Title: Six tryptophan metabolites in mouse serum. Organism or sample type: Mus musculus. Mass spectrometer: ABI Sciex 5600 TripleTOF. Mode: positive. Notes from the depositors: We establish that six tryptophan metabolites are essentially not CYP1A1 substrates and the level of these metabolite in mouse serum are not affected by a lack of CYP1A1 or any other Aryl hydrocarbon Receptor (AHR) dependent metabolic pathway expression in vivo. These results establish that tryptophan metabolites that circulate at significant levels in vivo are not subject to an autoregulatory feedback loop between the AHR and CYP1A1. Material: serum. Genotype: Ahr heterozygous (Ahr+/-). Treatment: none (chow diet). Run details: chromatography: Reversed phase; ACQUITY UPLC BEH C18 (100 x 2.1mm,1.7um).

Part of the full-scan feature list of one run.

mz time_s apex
249.184 798 5.0e2
413.265 800 4.0e2
351.211 800 3.0e2
575.373 800 2.4e2
809.645 806 6.6e2
507.359 806 5.8e2
363.180 806 5.4e2
414.285 806 3.5e2
753.496 808 8.0e2
804.548 808 5.5e2
801.667 808 4.2e2
98.961 808 3.5e2
391.333 811 9.4e2
726.417 811 8.9e2
701.555 811 7.8e2
423.273 811 7.0e2
897.109 811 6.5e2
509.336 811 5.9e2
293.210 811 5.1e2
399.268 811 4.5e2
627.416 811 4.2e2
83.997 813 9.9e2
436.304 813 9.7e2
773.623 813 7.8e2
385.832 813 6.8e2
708.464 813 6.4e2
386.351 813 6.3e2
413.786 813 5.6e2
730.573 813 5.1e2
69.993 813 3.0e2
839.633 816 9.3e2
604.434 816 9.3e2
621.419 816 9.2e2
878.562 816 9.1e2
319.225 816 7.5e2
816.689 816 6.3e2
426.316 816 5.7e2
717.562 816 5.2e2
339.186 816 5.0e2
480.824 819 7.8e2
